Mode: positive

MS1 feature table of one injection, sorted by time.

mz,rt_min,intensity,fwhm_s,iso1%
591.566,16.15,4.8e1,10,-
607.599,16.15,4.7e1,35,-
510.503,16.15,3.5e1,5,-
569.595,16.15,2.6e1,4,-
284.915,16.15,1.9e1,3,-
719.736,16.15,1.7e1,3,-
633.603,16.16,4.5e1,6,-
565.555,16.16,3.5e1,8,-
672.635,16.16,3.5e1,8,-
520.495,16.16,3.2e1,6,-
384.361,16.16,2.5e1,6,-
523.493,16.16,2.0e1,3,-
791.561,16.16,1.8e1,5,-
339.349,16.17,3.0e1,16,-
587.527,16.17,3.0e1,7,-
665.676,16.17,2.7e1,5,-
549.505,16.17,2.6e1,6,-
149.029,16.17,1.5e1,10,-
524.521,16.18,4.5e1,16,-
644.617,16.18,4.3e1,33,-
243.890,16.18,3.3e1,9,-
708.514,16.18,1.6e1,4,-
147.937,16.18,1.4e1,6,-
707.689,16.19,2.8e1,3,-
782.580,16.19,2.7e1,7,-
615.568,16.19,2.5e1,4,-
371.275,16.19,1.7e1,3,-
624.534,16.19,1.5e1,5,-
319.303,16.19,4.5e1,3,-
610.629,16.19,4.2e1,5,-
609.614,16.19,4.0e1,7,-
688.665,16.19,3.7e1,9,-
670.618,16.19,3.6e1,5,-
547.511,16.19,3.3e1,5,-
551.536,16.19,3.3e1,11,-
534.510,16.19,3.0e1,6,-
511.509,16.19,2.1e1,9,-
509.495,16.19,1.8e1,6,-
725.687,16.19,1.3e1,5,-
540.557,16.20,5.0e1,3,-
616.574,16.20,4.4e1,4,-
140.998,16.20,3.9e1,5,-
682.635,16.20,3.1e1,6,-
668.610,16.20,2.7e1,4,-
657.598,16.20,2.4e1,3,-
525.532,16.20,2.2e1,5,-
528.558,16.20,1.6e1,7,-
438.384,16.20,1.3e1,5,-
513.537,16.20,1.2e1,3,-
481.447,16.20,1.2e1,5,-
645.611,16.21,4.0e1,16,-
690.698,16.21,3.9e1,15,-
671.617,16.21,3.0e1,5,-
549.528,16.21,2.9e1,7,-
391.295,16.21,1.9e1,7,-
492.455,16.21,1.5e1,3,-
581.583,16.22,4.5e1,6,-
656.608,16.22,3.7e1,4,-
510.509,16.22,3.6e1,9,-
413.274,16.22,2.7e1,5,-
710.673,16.22,2.3e1,4,-
932.639,16.22,2.2e1,10,-
102.130,16.22,2.1e1,10,-
557.589,16.22,1.3e1,8,-
607.597,16.23,5.1e1,15,-
579.571,16.23,5.0e1,13,-
649.646,16.23,4.1e1,3,-
715.212,16.23,1.9e1,10,-
482.485,16.23,1.9e1,7,-
487.368,16.23,1.8e1,4,-
638.652,16.24,5.0e1,5,-
647.632,16.24,4.1e1,15,-
546.502,16.24,3.8e1,4,-
651.655,16.24,3.7e1,5,-
539.537,16.24,3.4e1,13,-
673.638,16.24,2.6e1,4,-
496.486,16.24,2.5e1,3,-
103.958,16.24,2.4e1,5,-
533.483,16.24,2.2e1,8,-
384.352,16.24,2.0e1,11,-
514.530,16.24,1.6e1,3,-
751.533,16.24,1.6e1,5,-
518.477,16.24,1.5e1,3,-
149.025,16.24,1.0e1,5,-
662.663,16.24,5.2e1,10,-
567.572,16.24,4.5e1,20,-
574.535,16.24,4.3e1,15,-
561.512,16.24,3.9e1,4,-
659.613,16.24,3.4e1,3,-
677.486,16.24,1.3e1,3,-
245.886,16.24,1.3e1,6,-
757.571,16.24,1.1e1,3,-
593.582,16.25,5.1e1,15,-
616.588,16.25,4.6e1,6,-
664.674,16.25,4.5e1,6,-
563.536,16.25,4.2e1,19,-
635.628,16.25,4.0e1,11,-
637.637,16.25,3.2e1,3,-
521.490,16.25,2.8e1,3,-
712.663,16.25,2.3e1,3,-
689.667,16.25,2.3e1,3,-
658.517,16.25,2.1e1,4,-
492.465,16.25,1.4e1,4,-
215.133,16.25,1.0e1,6,-
577.553,16.26,4.5e1,19,-
540.551,16.26,4.3e1,8,-
522.510,16.26,3.9e1,5,-
734.733,16.26,2.2e1,5,-
703.694,16.26,1.7e1,4,-
391.287,16.26,1.5e1,6,-
621.420,16.26,1.4e1,3,-
588.553,16.27,5.0e1,17,-
565.548,16.27,3.9e1,6,-
692.703,16.27,3.6e1,10,-
780.562,16.27,3.5e1,13,-
186.986,16.27,2.3e1,8,-
545.481,16.27,2.1e1,6,-
699.662,16.27,1.9e1,4,-
136.025,16.27,1.9e1,12,-
727.675,16.27,1.5e1,5,-
487.376,16.27,1.4e1,3,-
569.585,16.28,3.2e1,5,-
586.530,16.28,3.1e1,9,-
629.579,16.28,3.0e1,6,-
385.298,16.28,2.8e1,4,-
401.297,16.28,2.8e1,5,-
494.474,16.28,2.6e1,13,-
716.697,16.28,2.6e1,6,-
657.608,16.28,2.5e1,6,-
559.505,16.28,2.1e1,4,-
182.966,16.28,1.7e1,5,-
113.015,16.28,1.7e1,4,-
652.655,16.29,4.2e1,5,-
643.587,16.29,2.8e1,9,-
599.511,16.29,1.8e1,2,-
623.633,16.30,4.4e1,15,-
548.521,16.30,4.1e1,20,-
617.576,16.30,3.2e1,8,-
528.547,16.30,1.9e1,4,-
480.446,16.30,1.7e1,4,-
102.093,16.30,1.6e1,3,-
250.186,16.30,1.5e1,9,-
124.095,16.30,1.0e1,3,-
562.531,16.30,4.4e1,6,-
675.651,16.30,2.9e1,5,-
520.492,16.30,2.7e1,11,-
781.567,16.30,2.6e1,7,-
336.327,16.30,2.6e1,12,-
141.988,16.30,1.9e1,4,-
471.356,16.30,1.7e1,6,-
507.467,16.30,1.6e1,6,-
112.518,16.30,1.5e1,6,-
664.448,16.30,1.4e1,4,-
619.591,16.31,3.4e1,5,-
637.625,16.31,3.4e1,4,-
691.681,16.31,2.1e1,4,-
407.343,16.31,1.9e1,5,-
380.341,16.31,1.8e1,8,-
650.657,16.32,5.2e1,31,-
609.608,16.32,4.4e1,5,-
508.492,16.32,3.5e1,8,-
575.538,16.32,3.1e1,4,-
532.488,16.32,2.6e1,8,-
399.318,16.32,2.6e1,3,-
565.555,16.33,4.4e1,12,-
621.611,16.33,4.3e1,23,-
630.605,16.33,4.1e1,5,-
445.320,16.33,3.0e1,10,-
597.617,16.33,2.9e1,4,-
615.569,16.33,2.8e1,5,-
399.311,16.33,2.4e1,10,-
660.637,16.34,4.3e1,8,-
401.292,16.34,3.0e1,4,-
680.685,16.34,3.0e1,4,-
217.105,16.34,2.5e1,8,-
782.592,16.34,2.4e1,3,-
484.499,16.34,1.6e1,6,-
555.465,16.34,1.5e1,4,-
533.500,16.34,1.4e1,4,-
649.637,16.35,4.0e1,8,-
522.502,16.35,3.7e1,14,-
603.567,16.35,3.7e1,3,-
147.935,16.35,1.6e1,4,-
707.488,16.35,1.5e1,7,-
636.650,16.35,5.2e1,7,-
625.640,16.35,3.6e1,5,-
670.632,16.35,3.0e1,17,-
599.537,16.35,2.3e1,7,-
523.499,16.35,2.2e1,6,-
714.476,16.35,1.2e1,5,-
170.103,16.35,1.1e1,7,-
627.553,16.36,2.6e1,9,-
685.445,16.36,1.3e1,6,-
113.018,16.36,1.1e1,6,-
357.267,16.37,3.3e1,19,-
217.110,16.37,2.8e1,6,-
570.588,16.37,2.7e1,3,-
441.335,16.37,2.3e1,5,-
506.477,16.37,2.3e1,5,-
485.378,16.37,2.0e1,4,-
653.688,16.37,1.9e1,7,-
492.447,16.37,1.7e1,3,-
939.588,16.37,1.2e1,5,-
589.550,16.38,3.7e1,10,-
413.278,16.38,3.5e1,5,-
937.588,16.38,3.2e1,8,-
612.652,16.38,2.6e1,3,-
671.631,16.38,2.3e1,5,-
557.480,16.38,2.1e1,5,-
712.665,16.38,2.1e1,3,-
112.088,16.38,1.8e1,9,-
927.247,16.38,1.8e1,6,-
449.378,16.38,1.2e1,6,-
633.621,16.39,3.7e1,4,-
642.605,16.39,3.5e1,5,-
700.662,16.39,3.5e1,4,-
661.635,16.39,3.3e1,5,-
534.504,16.39,3.1e1,2,-
698.654,16.39,2.3e1,6,-
489.337,16.39,1.9e1,5,-
105.957,16.39,1.2e1,9,-
630.600,16.40,4.4e1,7,-
512.520,16.40,3.4e1,8,-
573.513,16.40,2.7e1,4,-
734.729,16.40,2.2e1,5,-
484.388,16.40,1.7e1,3,-
647.612,16.41,4.2e1,4,-
628.583,16.41,3.9e1,5,-
651.651,16.41,3.2e1,4,-
507.461,16.41,2.3e1,3,-
653.663,16.41,2.2e1,6,-
782.585,16.41,2.1e1,5,-
577.398,16.41,1.6e1,4,-
406.333,16.41,5.1e1,8,-
602.560,16.41,4.4e1,3,-
660.636,16.41,4.0e1,8,-
685.637,16.41,2.7e1,12,-
441.347,16.41,2.2e1,4,-
553.552,16.42,3.7e1,14,-
574.542,16.42,3.6e1,3,-
603.555,16.42,3.5e1,6,-
522.500,16.42,3.3e1,9,-
716.707,16.42,2.1e1,5,-
684.649,16.42,2.0e1,3,-
519.473,16.42,1.5e1,5,-
838.605,16.42,1.1e1,4,-
538.537,16.43,4.8e1,17,-
146.986,16.43,4.6e1,7,-
611.626,16.43,3.1e1,5,-
399.325,16.43,1.9e1,5,-
711.665,16.43,1.7e1,5,-
1199.788,16.43,1.1e1,3,-
534.500,16.44,4.1e1,9,-
690.684,16.44,3.9e1,6,-
525.513,16.44,2.8e1,8,-
546.512,16.44,2.5e1,7,-
788.625,16.44,2.4e1,3,-
722.681,16.44,2.1e1,6,-
112.521,16.44,1.3e1,2,-
576.549,16.45,5.1e1,10,-
676.672,16.45,4.6e1,7,-
677.682,16.45,3.9e1,4,-
609.615,16.45,3.6e1,7,-
659.625,16.45,3.5e1,13,-
702.685,16.45,3.4e1,10,-
656.595,16.45,3.3e1,4,-
522.511,16.45,3.2e1,4,-
520.485,16.45,2.7e1,9,-
793.571,16.45,2.5e1,3,-
717.599,16.45,1.9e1,6,-
616.579,16.46,5.0e1,17,-
536.520,16.46,4.6e1,7,-
485.387,16.46,2.3e1,3,-
764.539,16.46,2.1e1,8,-
746.588,16.46,1.5e1,4,-
705.726,16.46,1.5e1,4,-
407.353,16.46,1.4e1,4,-
604.580,16.46,5.3e1,4,-
554.569,16.46,4.6e1,11,-
581.589,16.46,4.2e1,6,-
623.627,16.46,4.1e1,7,-
674.657,16.46,3.7e1,3,-
665.676,16.46,2.8e1,6,-
700.677,16.46,2.6e1,3,-
571.485,16.46,2.4e1,8,-
738.705,16.46,1.4e1,5,-
434.374,16.46,1.2e1,4,-
182.195,16.48,4.8e1,26,-
550.541,16.48,4.6e1,6,-
535.502,16.48,3.3e1,30,-
615.556,16.48,3.1e1,12,-
749.542,16.48,2.8e1,6,-
371.281,16.48,2.4e1,4,-
498.503,16.48,2.3e1,5,-
584.512,16.48,2.2e1,5,-
484.400,16.48,2.1e1,7,-
610.632,16.49,5.2e1,17,-
652.656,16.49,4.0e1,5,-
688.664,16.49,3.3e1,6,-
573.523,16.49,2.8e1,7,-
661.648,16.49,2.8e1,3,-
625.647,16.49,2.5e1,4,-
184.994,16.49,2.3e1,4,-
100.513,16.49,1.5e1,4,-
480.461,16.49,1.4e1,4,-
526.540,16.50,3.3e1,6,-
397.335,16.50,2.9e1,5,-
517.440,16.50,1.8e1,7,-
124.091,16.50,1.4e1,20,-
327.250,16.50,1.3e1,5,-
261.141,16.50,1.2e1,7,-
182.966,16.50,1.0e1,6,-
705.534,16.51,4.5e1,4,-
540.559,16.51,3.8e1,7,-
686.656,16.51,3.3e1,11,-
537.513,16.51,3.0e1,12,-
399.318,16.51,2.8e1,3,-
506.478,16.51,1.6e1,4,-
112.086,16.51,1.5e1,3,-
756.721,16.51,1.4e1,4,-
493.455,16.51,1.3e1,10,-
146.985,16.52,4.1e1,21,-
682.649,16.52,3.5e1,3,-
184.991,16.52,3.4e1,10,-
537.523,16.52,3.0e1,7,-
534.511,16.52,3.0e1,7,-
675.662,16.52,2.8e1,4,-
626.554,16.52,2.5e1,8,-
730.695,16.52,2.3e1,6,-
751.535,16.52,2.1e1,8,-
539.544,16.52,1.9e1,4,-
733.727,16.52,1.7e1,5,-
170.104,16.52,1.2e1,4,-
628.579,16.52,4.6e1,6,-
649.644,16.52,4.5e1,9,-
637.648,16.52,3.1e1,4,-
508.495,16.52,3.0e1,6,-
510.504,16.52,2.6e1,7,-
612.187,16.52,2.4e1,5,-
704.698,16.52,2.3e1,6,-
588.540,16.53,4.5e1,4,-
551.538,16.53,3.6e1,17,-
572.527,16.53,3.2e1,4,-
663.666,16.53,3.0e1,5,-
672.646,16.53,2.9e1,8,-
512.525,16.53,2.7e1,4,-
722.704,16.53,2.7e1,4,-
684.634,16.53,2.6e1,5,-
556.583,16.53,2.4e1,3,-
724.697,16.53,2.1e1,7,-
494.472,16.53,1.8e1,5,-
410.347,16.53,1.5e1,8,-
524.516,16.54,4.7e1,11,-
406.339,16.54,4.1e1,8,-
658.628,16.54,3.7e1,5,-
672.636,16.54,3.1e1,4,-
643.593,16.54,2.9e1,6,-
671.619,16.54,2.6e1,7,-
385.297,16.54,2.5e1,4,-
100.509,16.54,2.1e1,5,-
774.631,16.54,1.4e1,5,-
927.271,16.54,1.2e1,4,-
105.958,16.54,1.1e1,7,-
658.602,16.55,4.2e1,5,-
581.576,16.55,4.1e1,14,-
663.652,16.55,3.6e1,12,-
603.565,16.55,3.2e1,4,-
597.611,16.55,2.8e1,8,-
696.655,16.55,2.8e1,6,-
599.514,16.55,2.6e1,5,-
626.659,16.55,2.5e1,4,-
564.546,16.56,5.3e1,4,-
657.595,16.56,3.4e1,4,-
629.568,16.56,2.8e1,6,-
571.496,16.56,2.6e1,2,-
112.090,16.56,2.0e1,5,-
597.495,16.56,1.6e1,3,-
380.344,16.56,1.3e1,4,-
591.566,16.57,3.9e1,4,-
588.553,16.57,3.3e1,5,-
563.531,16.57,3.2e1,16,-
522.508,16.57,2.8e1,4,-
624.204,16.57,2.1e1,7,-
557.486,16.57,2.0e1,8,-
339.349,16.57,1.7e1,4,-
170.098,16.57,1.6e1,13,-
690.694,16.57,3.4e1,4,-
443.332,16.57,2.9e1,4,-
684.649,16.57,2.8e1,10,-
555.574,16.57,2.5e1,14,-
139.992,16.57,2.0e1,6,-
536.526,16.58,5.0e1,4,-
671.616,16.58,3.3e1,6,-
583.601,16.58,2.9e1,10,-
496.481,16.58,2.5e1,3,-
584.508,16.58,2.1e1,4,-
338.351,16.59,5.2e1,4,-
562.537,16.59,4.7e1,13,-
635.631,16.59,3.7e1,4,-
665.664,16.59,2.6e1,4,-
